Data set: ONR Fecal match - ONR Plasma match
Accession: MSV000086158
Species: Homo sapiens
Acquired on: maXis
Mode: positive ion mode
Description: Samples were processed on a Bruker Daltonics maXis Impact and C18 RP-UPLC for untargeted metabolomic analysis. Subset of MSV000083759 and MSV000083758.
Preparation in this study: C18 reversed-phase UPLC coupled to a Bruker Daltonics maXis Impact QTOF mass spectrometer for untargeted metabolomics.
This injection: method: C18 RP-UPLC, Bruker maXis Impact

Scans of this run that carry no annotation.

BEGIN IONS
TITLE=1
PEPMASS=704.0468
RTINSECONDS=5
644.0098 100
645.0128 14
602.0186 11
80.9484 3
END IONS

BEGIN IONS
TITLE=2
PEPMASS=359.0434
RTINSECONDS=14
269.0482 100
359.0435 62
301.0385 38
199.9904 33
204.0237 26
255.0331 24
132.0030 21
257.0479 16
146.0199 12
226.0059 8
315.0563 8
243.0329 7
134.0181 6
189.0596 6
END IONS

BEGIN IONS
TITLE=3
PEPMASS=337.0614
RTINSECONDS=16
337.0613 100
279.0566 71
204.0240 70
132.0030 44
203.0764 35
146.0184 35
175.0452 25
178.0086 22
233.0505 18
261.0452 14
138.0519 14
221.0496 13
160.0346 13
217.0548 12
END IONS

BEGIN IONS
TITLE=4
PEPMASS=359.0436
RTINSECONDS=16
269.0481 100
359.0446 59
301.0401 37
199.9896 37
204.0242 23
132.0032 22
255.0325 22
257.0498 20
146.0199 14
126.9738 9
226.0061 9
270.0522 7
287.0600 7
175.0456 7
END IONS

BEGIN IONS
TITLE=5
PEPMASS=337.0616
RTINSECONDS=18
337.0610 100
279.0560 57
204.0242 56
132.0034 45
203.0760 31
146.0184 30
178.0078 24
175.0446 20
233.0503 20
138.0512 19
261.0457 14
317.0569 11
160.0338 10
231.0568 10
END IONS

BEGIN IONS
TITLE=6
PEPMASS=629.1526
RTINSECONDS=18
337.0618 100
338.0649 12
315.0795 11
293.0991 2
160.0606 2
204.0243 2
279.0566 2
END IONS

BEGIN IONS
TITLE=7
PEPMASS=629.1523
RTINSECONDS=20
337.0620 100
315.0804 16
331.0446 12
338.0664 9
316.0844 8
154.9703 6
258.9800 6
293.0994 5
305.0694 4
160.0603 4
226.0425 4
287.0617 4
165.0519 4
375.0032 4
END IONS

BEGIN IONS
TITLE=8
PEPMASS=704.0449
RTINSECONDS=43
644.0117 100
645.0168 22
685.9715 6
602.0184 6
177.0154 5
END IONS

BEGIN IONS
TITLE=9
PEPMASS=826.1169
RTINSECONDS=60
622.0290 100
188.0697 32
623.0339 17
205.0966 15
249.0602 5
189.0738 3
624.0325 3
END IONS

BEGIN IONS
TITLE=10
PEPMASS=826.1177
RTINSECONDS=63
622.0303 100
188.0702 37
623.0289 16
205.0971 11
189.0755 5
249.0610 3
146.0611 2
END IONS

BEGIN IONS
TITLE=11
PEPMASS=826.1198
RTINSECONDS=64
622.0280 100
188.0700 38
623.0284 14
205.0964 14
189.0737 5
146.0591 4
249.0593 4
206.0992 3
624.0272 2
END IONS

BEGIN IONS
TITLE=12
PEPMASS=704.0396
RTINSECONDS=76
644.0097 100
645.0148 13
602.0188 13
622.0236 4
END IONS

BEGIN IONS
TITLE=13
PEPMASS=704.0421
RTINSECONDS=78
644.0096 100
645.0125 18
602.0126 8
622.0254 5
685.9717 5
END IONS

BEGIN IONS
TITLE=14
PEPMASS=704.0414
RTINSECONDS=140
644.0111 100
645.0142 12
603.0232 5
END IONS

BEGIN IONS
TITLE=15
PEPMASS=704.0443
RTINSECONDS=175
644.0130 100
645.0117 20
602.0189 5
END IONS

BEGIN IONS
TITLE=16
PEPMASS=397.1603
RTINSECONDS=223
397.1599 100
361.1839 6
232.1675 1
362.1915 1
363.1967 1
185.0774 1
113.0217 1
END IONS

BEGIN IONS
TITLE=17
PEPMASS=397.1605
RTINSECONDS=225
397.1604 100
361.1826 7
259.1174 1
END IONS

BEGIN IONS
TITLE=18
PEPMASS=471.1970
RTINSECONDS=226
471.1967 100
435.2206 9
436.2230 2
156.0766 2
113.0221 1
259.1151 1
311.0812 1
361.1847 1
353.0880 1
156.0127 1
254.1041 1
END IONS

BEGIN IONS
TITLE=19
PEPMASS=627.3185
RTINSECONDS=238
624.0335 100
627.3200 57
542.0079 12
623.0274 10
625.0327 7
560.0247 6
292.9350 5
END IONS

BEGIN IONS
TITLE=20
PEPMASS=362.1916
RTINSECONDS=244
362.1871 100
123.0472 41
END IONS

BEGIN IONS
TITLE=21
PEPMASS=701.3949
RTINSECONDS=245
701.3925 100
644.0114 23
233.0819 3
645.0197 2
END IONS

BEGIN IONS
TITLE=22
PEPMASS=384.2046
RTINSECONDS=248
384.2041 100
381.7025 8
331.2165 6
END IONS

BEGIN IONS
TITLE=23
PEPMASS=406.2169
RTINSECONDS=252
406.2202 100
246.1838 38
206.1353 9
223.0913 9
END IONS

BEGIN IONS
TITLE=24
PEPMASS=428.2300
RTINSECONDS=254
428.2304 100
425.7198 3
233.0659 3
425.2198 3
403.2106 3
END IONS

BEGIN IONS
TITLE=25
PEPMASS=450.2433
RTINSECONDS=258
450.2443 100
447.2361 6
447.7419 4
89.0589 3
80.9495 2
221.1360 2
END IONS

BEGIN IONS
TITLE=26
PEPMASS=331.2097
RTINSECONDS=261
331.2089 100
329.1951 17
241.1004 4
213.0995 3
109.1038 2
173.0460 2
268.0971 2
END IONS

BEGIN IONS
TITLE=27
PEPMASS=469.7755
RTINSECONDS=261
133.0843 100
290.2108 96
END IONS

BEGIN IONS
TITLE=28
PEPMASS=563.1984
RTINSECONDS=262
563.1996 100
527.2205 12
529.2436 2
529.2186 2
188.9183 2
END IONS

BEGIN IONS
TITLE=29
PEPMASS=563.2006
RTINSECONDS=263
563.2034 100
389.2290 9
561.3018 7
527.2237 6
408.8436 4
END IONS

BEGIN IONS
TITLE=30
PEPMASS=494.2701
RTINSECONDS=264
494.2686 100
491.1609 40
492.1613 11
332.2236 7
417.2059 3
491.2534 3
492.2974 3
455.1783 3
300.1926 2
188.1017 2
453.1774 2
350.2234 2
271.1484 2
END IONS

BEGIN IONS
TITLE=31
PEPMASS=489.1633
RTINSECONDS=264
489.1632 100
453.1889 6
487.2603 3
454.1949 3
455.1819 3
486.2347 2
135.0025 2
END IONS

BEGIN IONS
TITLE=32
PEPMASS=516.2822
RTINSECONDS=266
516.2819 100
513.2836 3
385.0508 2
513.7762 2
355.0400 2
END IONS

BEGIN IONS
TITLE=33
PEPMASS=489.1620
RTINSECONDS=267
489.1624 100
453.1882 12
385.0486 6
315.1064 5
END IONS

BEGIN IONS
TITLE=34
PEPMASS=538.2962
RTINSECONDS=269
538.2950 100
130.0633 3
535.2923 2
536.2817 2
END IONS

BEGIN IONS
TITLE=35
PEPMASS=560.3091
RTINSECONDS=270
560.3102 100
557.2969 2
558.3036 2
177.1124 1
133.0840 1
557.7989 1
END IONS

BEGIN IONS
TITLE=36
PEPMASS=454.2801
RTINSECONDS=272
454.2801 100
290.2108 69
291.2127 18
436.2652 12
308.2233 8
437.2731 3
END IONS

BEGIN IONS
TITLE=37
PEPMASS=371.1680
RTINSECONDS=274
371.1675 100
297.4894 15
289.4797 5
270.4703 4
276.4858 4
255.4816 4
230.9641 4
355.9566 4
288.4850 4
END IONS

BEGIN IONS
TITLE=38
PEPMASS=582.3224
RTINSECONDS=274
582.3216 100
580.3214 5
END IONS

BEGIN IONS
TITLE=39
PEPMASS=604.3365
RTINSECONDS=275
604.3346 100
133.0879 4
END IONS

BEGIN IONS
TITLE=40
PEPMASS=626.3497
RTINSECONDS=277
623.0306 100
624.0334 32
626.3491 30
541.0099 10
622.0286 6
559.0230 4
478.9841 4
540.0054 3
542.0098 3
456.9949 3
477.9884 3
END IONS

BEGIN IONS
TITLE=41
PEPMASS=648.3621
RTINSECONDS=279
648.3580 100
133.0876 5
80.9474 5
END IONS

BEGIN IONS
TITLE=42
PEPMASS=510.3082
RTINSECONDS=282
510.3062 100
346.2380 38
347.2397 16
364.2453 7
508.2890 7
184.0687 5
END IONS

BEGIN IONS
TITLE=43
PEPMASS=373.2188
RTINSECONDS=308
373.2188 100
270.4760 10
313.1930 9
297.4908 6
289.4865 6
232.9184 5
END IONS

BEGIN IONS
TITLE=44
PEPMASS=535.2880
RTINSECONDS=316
359.2556 100
360.2575 25
199.0214 11
535.2859 8
377.2697 6
361.2645 4
533.2712 4
80.9465 4
359.2112 4
163.0013 3
361.2388 3
END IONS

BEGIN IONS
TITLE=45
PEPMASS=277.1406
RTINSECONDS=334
201.0463 100
219.0569 38
173.0515 9
202.0496 8
277.1395 6
183.0320 6
220.0568 4
84.9596 3
154.0769 3
171.0338 3
140.9158 3
201.0068 2
230.9525 2
END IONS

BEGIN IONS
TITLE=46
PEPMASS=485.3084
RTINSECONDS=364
485.3103 100
483.2943 6
483.2536 4
END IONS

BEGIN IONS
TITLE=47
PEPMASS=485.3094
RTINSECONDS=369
485.3104 100
483.3000 20
437.2645 6
END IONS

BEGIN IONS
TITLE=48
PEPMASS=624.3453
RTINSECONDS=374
622.0287 100
540.0065 13
477.9897 5
558.0179 4
255.2110 4
393.9714 3
455.9884 2
475.9938 2
END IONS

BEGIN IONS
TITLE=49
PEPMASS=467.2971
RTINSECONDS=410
467.2976 100
465.2831 13
END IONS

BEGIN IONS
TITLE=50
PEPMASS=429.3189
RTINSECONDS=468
429.3193 100
311.2947 18
339.2268 6
355.2128 5
END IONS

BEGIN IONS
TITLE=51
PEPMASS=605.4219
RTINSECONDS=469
605.4240 100
343.2204 17
END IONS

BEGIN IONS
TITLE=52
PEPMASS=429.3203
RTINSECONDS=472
429.3190 100
311.2958 11
312.3108 3
359.2588 2
END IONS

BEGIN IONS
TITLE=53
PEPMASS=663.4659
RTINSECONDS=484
663.4654 100
661.4125 4
343.2196 3
425.2927 3
186.1887 3
311.2954 3
622.0243 2
END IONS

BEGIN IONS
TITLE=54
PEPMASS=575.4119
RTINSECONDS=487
575.4122 100
573.3802 2
343.2153 1
END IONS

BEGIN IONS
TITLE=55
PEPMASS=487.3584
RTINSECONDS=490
375.1715 100
319.1095 61
487.3552 51
263.0482 24
376.1724 18
431.2367 14
320.1099 11
264.0502 8
321.1182 3
393.1891 3
305.2417 3
377.1812 2
485.3220 2
205.1183 2
END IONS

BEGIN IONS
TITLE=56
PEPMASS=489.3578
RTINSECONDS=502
489.3537 100
487.3425 14
319.1110 8
451.3023 7
147.1172 6
376.1771 5
375.1720 5
END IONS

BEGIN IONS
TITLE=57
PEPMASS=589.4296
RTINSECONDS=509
589.4289 100
587.5493 55
519.2590 7
554.3377 3
553.3475 3
END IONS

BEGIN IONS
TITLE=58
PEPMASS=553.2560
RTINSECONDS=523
550.6282 100
553.2549 82
551.6297 53
419.1853 6
80.9485 4
298.3483 3
420.1840 3
END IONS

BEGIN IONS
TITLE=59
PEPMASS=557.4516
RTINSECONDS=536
301.2114 100
302.2155 20
513.3553 6
303.2157 3
140.0696 2
514.3563 2
337.2315 2
END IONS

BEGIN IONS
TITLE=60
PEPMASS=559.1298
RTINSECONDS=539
559.1304 100
357.0654 7
339.2505 5
281.1700 4
301.2083 4
301.0614 3
277.1462 3
151.0392 3
541.3932 3
557.3857 3
226.0415 2
229.0863 2
299.0599 2
END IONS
